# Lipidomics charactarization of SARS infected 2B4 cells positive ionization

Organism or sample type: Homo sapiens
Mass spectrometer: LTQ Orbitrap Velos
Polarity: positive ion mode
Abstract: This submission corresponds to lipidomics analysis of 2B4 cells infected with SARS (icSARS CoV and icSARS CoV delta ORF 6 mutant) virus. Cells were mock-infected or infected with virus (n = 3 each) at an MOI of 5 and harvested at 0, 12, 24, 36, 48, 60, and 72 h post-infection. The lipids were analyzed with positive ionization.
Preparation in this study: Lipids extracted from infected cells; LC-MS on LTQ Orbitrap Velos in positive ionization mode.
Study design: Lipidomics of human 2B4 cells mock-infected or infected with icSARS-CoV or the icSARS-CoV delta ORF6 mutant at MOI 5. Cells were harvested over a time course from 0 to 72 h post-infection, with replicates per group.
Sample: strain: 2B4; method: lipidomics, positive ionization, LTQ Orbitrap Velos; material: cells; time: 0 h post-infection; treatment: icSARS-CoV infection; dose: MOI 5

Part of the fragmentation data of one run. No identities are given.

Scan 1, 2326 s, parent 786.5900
124.999: 24; 184.073: 999; 185.076: 215; 186.077: 102

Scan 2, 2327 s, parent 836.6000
184.017: 999; 184.987: 210; 186.002: 36; 651.597: 304

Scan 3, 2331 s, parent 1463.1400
705.591: 607; 719.731: 22; 758.620: 999; 759.601: 55; 772.665: 89; 941.670: 863; 942.600: 46; 943.698: 25

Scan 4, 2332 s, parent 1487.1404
703.596: 40; 704.604: 30; 705.644: 570; 719.689: 50; 728.666: 27; 729.657: 28; 758.637: 29; 782.635: 999; 783.563: 49; 784.614: 78; 796.642: 97; 941.715: 35; 965.699: 878; 966.743: 55; 967.704: 85; 1428.247: 25

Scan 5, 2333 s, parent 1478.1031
720.543: 865; 732.565: 102; 734.659: 122; 746.625: 113; 758.595: 999; 759.628: 34; 760.691: 28; 772.591: 145; 843.731: 20; 903.744: 59; 941.645: 48; 1419.105: 71

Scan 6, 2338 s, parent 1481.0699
720.645: 454; 721.611: 905; 722.595: 605; 723.559: 425; 732.653: 98; 733.540: 148; 734.689: 79; 735.629: 269; 746.601: 66; 747.791: 81; 748.821: 119; 749.762: 50; 758.661: 270; 759.719: 857; 760.684: 999; 761.642: 345; 767.533: 54; 772.695: 26; 773.712: 95; 774.684: 121; 775.626: 79; 776.542: 70; 778.664: 26; 872.912: 25; 882.669: 51; 888.616: 26; 904.926: 28; 905.799: 28; 906.834: 65; 932.643: 28; 941.610: 36; 942.826: 27; 943.680: 21; 1422.111: 177

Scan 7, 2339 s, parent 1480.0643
720.586: 625; 721.625: 754; 722.574: 496; 732.639: 47; 733.718: 103; 734.531: 112; 735.623: 149; 736.666: 87; 746.654: 47; 747.660: 101; 748.689: 67; 758.577: 534; 759.643: 999; 760.589: 716; 761.256: 45; 772.677: 86; 773.656: 111; 774.638: 74; 883.615: 29; 904.777: 40; 943.707: 49; 1421.097: 115

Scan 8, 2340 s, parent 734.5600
184.029: 999; 185.013: 323; 185.994: 121; 350.238: 81; 385.277: 34

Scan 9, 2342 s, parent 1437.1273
705.641: 677; 719.671: 38; 732.595: 999; 733.662: 27; 746.628: 88; 835.759: 23; 888.758: 30; 915.669: 943; 916.789: 23; 1378.171: 20

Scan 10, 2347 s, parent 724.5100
267.232: 22; 359.255: 162; 360.250: 309; 361.247: 226; 364.264: 714; 365.256: 999; 366.249: 562; 583.528: 52; 648.456: 30; 668.390: 163; 706.545: 341

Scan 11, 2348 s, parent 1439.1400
705.602: 329; 706.628: 693; 707.608: 455; 719.725: 31; 720.698: 42; 721.639: 64; 732.573: 672; 733.588: 999; 734.598: 482; 746.531: 55; 747.610: 102; 748.706: 52; 889.744: 29; 890.740: 51; 915.678: 346; 916.655: 732; 917.649: 582; 918.426: 24; 1380.147: 42

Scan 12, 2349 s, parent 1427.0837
688.932: 77; 691.635: 39; 705.630: 180; 706.602: 741; 707.720: 406; 720.652: 500; 721.644: 999; 722.712: 282; 723.665: 26; 735.504: 196; 832.098: 48; 835.666: 34; 844.680: 23; 887.686: 55; 902.573: 35; 903.752: 113; 904.802: 504; 905.789: 441; 1012.839: 26

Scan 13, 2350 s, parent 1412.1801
705.646: 484; 706.607: 999; 707.599: 504; 720.686: 48; 721.673: 35; 888.684: 131; 889.669: 490; 890.671: 426

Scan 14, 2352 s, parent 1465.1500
705.602: 270; 706.601: 628; 707.576: 459; 720.727: 49; 721.743: 55; 732.602: 246; 733.583: 253; 746.584: 48; 747.675: 34; 758.582: 642; 759.599: 999; 760.610: 526; 772.699: 50; 773.610: 83; 774.598: 64; 889.760: 27; 890.650: 24; 915.670: 21; 941.728: 284; 942.678: 701; 943.669: 595; 1406.198: 48

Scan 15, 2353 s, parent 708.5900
124.999: 23; 184.072: 999; 185.076: 346; 186.077: 237; 187.080: 26

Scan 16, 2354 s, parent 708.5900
184.015: 999; 185.020: 440; 186.031: 324; 187.038: 41; 690.627: 88

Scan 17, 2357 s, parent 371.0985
91.057: 206; 149.044: 91; 167.055: 33; 266.998: 69; 268.977: 124; 281.050: 70; 283.032: 20; 285.008: 999; 299.060: 118; 355.070: 23

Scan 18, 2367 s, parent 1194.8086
563.254: 186; 619.295: 212; 675.387: 373; 729.260: 696; 731.451: 527; 785.297: 999; 786.094: 36; 787.517: 113; 841.332: 920; 842.177: 40; 843.580: 91; 896.066: 21; 897.447: 513; 899.692: 110; 953.467: 156

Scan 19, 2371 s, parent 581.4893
123.052: 135; 135.136: 34; 149.137: 32; 171.095: 40; 173.148: 42; 183.121: 40; 185.143: 74; 187.225: 32; 197.154: 39; 199.178: 49; 201.130: 73; 209.186: 30; 211.185: 34; 213.162: 30; 219.159: 31; 239.234: 33; 261.186: 45; 265.137: 50; 267.243: 121; 277.291: 65; 279.233: 999; 283.195: 86; 285.261: 33; 297.304: 44; 343.267: 33; 423.380: 40; 469.357: 106; 489.476: 122; 507.545: 63; 525.323: 861; 526.346: 77; 545.565: 47; 563.472: 351; 564.510: 112; 565.156: 151; 566.114: 38

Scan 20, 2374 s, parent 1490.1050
705.653: 62; 706.626: 212; 707.696: 175; 720.660: 23; 732.594: 989; 733.608: 886; 746.589: 147; 747.604: 139; 758.595: 935; 759.621: 999; 760.490: 29; 772.641: 145; 773.597: 157; 784.615: 218; 785.620: 329; 786.632: 156; 798.740: 38; 799.652: 41; 915.650: 37; 916.734: 63; 941.643: 53; 942.731: 57; 967.625: 82; 968.709: 200; 969.711: 178; 1432.093: 138

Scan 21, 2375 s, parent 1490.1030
705.676: 118; 706.657: 198; 732.636: 863; 746.713: 93; 758.653: 999; 772.628: 119; 784.627: 336; 785.737: 286; 798.781: 37; 799.751: 35; 915.732: 55; 941.781: 45; 967.771: 196; 968.755: 243; 1431.152: 59

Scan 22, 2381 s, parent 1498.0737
690.620: 231; 705.770: 75; 706.610: 307; 707.641: 311; 708.681: 245; 714.651: 256; 716.683: 214; 718.818: 50; 720.714: 54; 721.693: 64; 732.613: 675; 740.654: 484; 746.632: 104; 754.660: 126; 758.603: 492; 766.608: 999; 772.723: 80; 780.769: 181; 782.699: 229; 784.754: 218; 790.642: 246; 791.627: 558; 792.692: 767; 793.701: 284; 798.685: 83; 805.659: 83; 806.718: 130; 808.704: 408; 822.684: 74; 915.711: 58; 973.784: 89; 974.992: 137; 975.819: 198; 976.842: 237; 991.834: 47; 1439.217: 207

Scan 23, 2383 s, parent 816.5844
184.047: 999; 506.368: 36; 550.336: 175; 631.609: 129; 675.585: 161; 798.740: 21

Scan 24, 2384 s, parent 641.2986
249.218: 34; 267.211: 578; 267.851: 30; 340.001: 200; 355.311: 22; 529.424: 34; 570.550: 22; 584.382: 113; 585.421: 337; 622.835: 44; 624.200: 999

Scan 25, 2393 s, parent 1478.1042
720.579: 885; 732.583: 352; 734.562: 130; 746.595: 410; 758.607: 999; 759.663: 25; 760.640: 62; 772.620: 154; 903.762: 55; 915.709: 22; 929.718: 24; 941.727: 50; 1419.187: 85

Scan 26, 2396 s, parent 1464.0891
704.848: 33; 705.613: 137; 706.583: 560; 718.693: 22; 720.659: 85; 732.569: 999; 746.658: 166; 758.598: 868; 759.623: 275; 760.688: 25; 772.712: 113; 817.714: 22; 889.715: 33; 915.708: 75; 941.751: 222; 942.706: 225; 1405.231: 66

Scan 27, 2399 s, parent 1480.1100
690.688: 515; 704.574: 56; 720.565: 565; 721.596: 999; 722.628: 460; 732.587: 273; 733.591: 517; 734.637: 360; 735.621: 194; 736.652: 79; 746.633: 385; 747.631: 594; 748.608: 270; 758.613: 579; 759.613: 952; 760.631: 778; 761.617: 132; 762.672: 81; 772.615: 85; 773.719: 152; 774.649: 110; 790.619: 715; 804.616: 88; 873.750: 22; 904.706: 71; 905.770: 46; 916.873: 42; 929.771: 25; 930.732: 32; 931.786: 25; 942.699: 51; 943.721: 41; 973.769: 55; 1421.078: 204

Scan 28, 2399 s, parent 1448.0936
690.580: 807; 691.283: 29; 704.601: 112; 716.584: 95; 732.599: 55; 758.595: 999; 772.645: 154; 873.736: 51; 941.643: 76; 1389.083: 53

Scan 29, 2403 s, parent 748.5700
184.018: 577; 185.019: 199; 186.022: 61; 359.260: 264; 361.335: 33; 364.276: 42; 385.329: 23; 388.252: 160; 390.266: 999; 390.915: 35; 607.548: 41; 730.562: 163

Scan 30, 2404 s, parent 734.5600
184.016: 999; 185.009: 291; 185.995: 123
